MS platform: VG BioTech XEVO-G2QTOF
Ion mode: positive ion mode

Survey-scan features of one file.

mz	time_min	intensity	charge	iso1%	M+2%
126.971	12.82	5.9e2	-	-	-
108.023	12.82	3.3e2	-	-	-
163.043	12.82	4.3e2	-	-	-
185.995	12.82	3.8e2	-	-	-
153.959	12.83	3.9e2	-	-	-
313.906	12.83	3.4e2	-	-	-
167.007	12.83	2.9e2	-	-	-
125.967	12.83	3.2e2	-	-	-
181.983	12.83	3.0e2	-	-	-
187.986	12.83	4.0e2	-	-	-
183.965	12.83	3.3e2	-	-	-
147.929	12.83	2.9e2	-	-	-
224.990	12.84	3.9e2	-	-	-
149.991	12.84	4.0e2	-	-	-
145.952	12.84	3.9e2	-	-	-
132.533	12.84	3.1e2	-	-	-
169.974	12.84	4.2e2	-	-	-
153.955	12.84	3.4e2	-	-	-
165.983	12.84	6.4e2	-	-	-
256.917	12.84	6.0e2	-	-	-
160.982	12.85	4.2e2	-	-	-
167.012	12.85	4.0e2	-	-	-
284.914	12.85	3.3e2	-	-	-
125.964	12.85	2.9e2	-	-	-
149.987	12.85	6.2e2	-	-	-
141.989	12.85	4.8e2	-	-	-
195.987	12.85	4.8e2	-	-	-
140.950	12.85	2.9e2	-	-	-
186.957	12.85	3.3e2	-	-	-
223.983	12.85	7.8e2	-	-	-
154.963	12.85	4.7e2	-	-	-
169.971	12.86	4.2e2	-	-	-
157.998	12.86	4.1e2	-	-	-
256.912	12.86	3.5e2	-	-	-
167.999	12.87	8.2e2	-	-	-
108.961	12.87	3.1e2	-	-	-
181.987	12.87	3.4e2	-	-	-
91.506	12.87	6.0e2	-	-	-
158.003	12.87	3.6e2	-	-	-
165.979	12.88	5.8e2	-	-	-
89.505	12.88	7.2e2	-	-	-
91.502	12.88	4.7e2	-	-	-
113.965	12.88	4.2e2	-	-	-
130.967	12.88	4.6e2	-	-	-
111.985	12.88	3.5e2	-	-	-
140.952	12.89	4.5e2	-	-	-
176.955	12.89	3.4e2	-	-	-
113.962	12.89	5.0e2	-	-	-
176.952	12.89	3.5e2	-	-	-
125.965	12.89	3.4e2	-	-	-
143.958	12.90	3.2e2	-	-	-
186.986	12.90	3.2e2	-	-	-
195.993	12.91	6.5e2	-	-	-
284.916	12.91	3.9e2	-	-	-
284.908	12.91	4.4e2	-	-	-
258.907	12.91	3.3e2	-	-	-
202.953	12.91	3.0e2	-	-	-
160.983	12.92	5.0e2	2	13	-
354.837	12.92	4.0e2	-	-	-
258.890	12.92	5.0e2	-	-	-
354.845	12.92	4.4e2	-	-	-
242.883	12.92	3.2e2	-	-	-
144.979	12.92	3.8e2	-	-	-
249.918	12.92	3.5e2	-	-	-
243.889	12.92	3.2e2	-	-	-
140.953	12.92	4.5e2	-	-	-
256.913	12.93	6.5e2	-	-	-
283.912	12.93	4.5e2	-	-	-
284.912	12.93	6.2e2	-	-	-
243.884	12.93	3.2e2	-	-	-
341.809	12.93	4.3e2	-	-	-
195.998	12.94	6.1e2	-	-	-
213.887	12.94	4.2e2	-	-	-
255.918	12.94	3.7e2	-	-	-
146.980	12.94	3.1e2	-	-	-
186.953	12.94	3.7e2	1	22	-
141.981	12.94	3.2e2	-	-	-
253.905	12.94	3.1e2	-	-	-
157.996	12.94	3.2e2	-	-	-
149.987	12.95	5.6e2	-	-	-
165.979	12.95	5.0e2	-	-	-
90.508	12.95	4.2e2	-	-	-
182.956	12.95	3.0e2	-	-	-
140.950	12.95	3.1e2	-	-	-
186.978	12.95	4.4e2	-	-	-
178.991	12.95	3.3e2	-	-	-
165.983	12.96	6.3e2	-	-	-
223.995	12.96	3.1e2	-	-	-
242.886	12.96	3.9e2	-	-	-
156.966	12.96	3.2e2	-	-	-
254.912	12.96	6.7e2	-	-	-
111.983	12.96	3.8e2	-	-	-
167.998	12.96	4.1e2	-	-	-
283.908	12.96	3.1e2	-	-	-
168.002	12.97	3.0e2	-	-	-
154.967	12.97	5.3e2	-	-	-
144.982	12.97	5.8e2	-	-	-
186.952	12.97	4.6e2	-	-	-
167.993	12.97	4.4e2	-	-	-
186.985	12.97	3.7e2	-	-	-
110.521	12.97	7.2e2	-	-	-
109.023	12.98	4.8e2	-	-	-
140.995	12.98	3.2e2	-	-	-
90.007	12.98	3.1e2	-	-	-
98.511	13.00	7.5e2	-	-	-
195.993	13.01	6.8e2	-	-	-
159.963	13.01	3.4e2	-	-	-
282.899	13.01	3.1e2	-	-	-
202.956	13.01	3.0e2	-	-	-
183.986	13.02	3.8e2	-	-	-
159.970	13.02	4.7e2	-	-	-
186.980	13.02	3.5e2	-	-	-
202.953	13.02	5.7e2	-	-	-
139.963	13.02	3.4e2	-	-	-
182.962	13.03	6.3e2	-	-	-
195.993	13.03	5.5e2	-	-	-
141.982	13.03	3.0e2	-	-	-
111.522	13.03	2.9e2	-	-	-
183.990	13.04	3.7e2	-	-	-
282.909	13.04	3.4e2	-	-	-
98.511	13.04	5.9e2	-	-	-
109.023	13.04	3.7e2	-	-	-
223.989	13.04	3.5e2	-	-	-
241.892	13.04	3.9e2	-	-	-
165.985	13.04	3.2e2	-	-	-
181.980	13.05	3.3e2	-	-	-
186.984	13.05	3.9e2	-	-	-
199.994	13.05	3.9e2	-	-	-
182.965	13.05	4.8e2	-	-	-
183.988	13.05	4.3e2	-	-	-
111.984	13.05	4.2e2	-	-	-
139.989	13.05	3.8e2	-	-	-
114.966	13.05	3.2e2	-	-	-
147.970	13.06	3.7e2	-	-	-
154.968	13.06	5.3e2	-	-	-
202.947	13.06	4.0e2	-	-	-
142.961	13.06	4.1e2	-	-	-
139.963	13.07	4.7e2	-	-	-
186.980	13.07	3.0e2	-	-	-
159.966	13.07	7.1e2	-	-	-
178.992	13.07	3.6e2	-	-	-
156.964	13.07	3.5e2	-	-	-
241.883	13.07	5.3e2	-	-	-
180.986	13.07	2.9e2	-	-	-
195.995	13.08	5.2e2	-	-	-
96.961	13.08	4.1e2	-	-	-
156.966	13.08	4.8e2	-	-	-
195.990	13.08	4.9e2	1	20	14
114.967	13.08	2.9e2	-	-	-
142.965	13.09	3.0e2	-	-	-
139.990	13.09	3.0e2	-	-	-
258.892	13.10	3.4e2	-	-	-
241.886	13.10	5.0e2	-	-	-
110.521	13.10	3.9e2	-	-	-
199.987	13.10	6.5e2	-	-	-
154.966	13.10	5.9e2	-	-	-
182.959	13.10	3.4e2	-	-	-
195.994	13.10	4.8e2	-	-	-
98.515	13.10	3.8e2	-	-	-
223.987	13.10	3.0e2	-	-	-
126.976	13.10	2.9e2	-	-	-
182.962	13.11	6.0e2	-	-	-
143.957	13.11	3.8e2	-	-	-
97.970	13.11	3.2e2	-	-	-
186.981	13.12	3.6e2	-	-	-
96.960	13.12	4.8e2	-	-	-
184.979	13.13	2.9e2	-	-	-
202.952	13.13	6.7e2	-	-	-
143.959	13.14	4.1e2	-	-	-
97.968	13.14	4.4e2	-	-	-
169.962	13.14	3.0e2	-	-	-
159.960	13.15	3.3e2	-	-	-
156.965	13.15	5.1e2	-	-	-
98.513	13.15	4.9e2	-	-	-
178.990	13.15	3.0e2	-	-	-
143.954	13.15	2.9e2	-	-	-
183.988	13.15	4.2e2	-	-	-
142.959	13.15	4.1e2	-	-	-
156.969	13.15	3.2e2	-	-	-
241.887	13.17	4.5e2	-	-	-
112.956	13.17	3.3e2	-	-	-
169.963	13.17	3.3e2	-	-	-
159.964	13.17	6.1e2	-	-	-
111.985	13.17	3.1e2	-	-	-
156.961	13.18	3.1e2	-	-	-
159.960	13.18	5.5e2	-	-	-
275.890	13.18	3.1e2	-	-	-
195.996	13.18	3.0e2	-	-	-
142.963	13.19	4.3e2	-	-	-
142.960	13.19	5.2e2	-	-	-
154.967	13.19	4.9e2	-	-	-
182.960	13.19	4.1e2	-	-	-
154.990	13.20	7.9e2	-	-	-
171.988	13.20	5.4e2	-	-	-
143.957	13.20	4.4e2	-	-	-
114.968	13.20	3.7e2	-	-	-
159.963	13.21	7.1e2	-	-	-
186.980	13.21	3.6e2	-	-	-
143.960	13.21	4.2e2	-	-	-
195.995	13.21	3.3e2	-	-	-
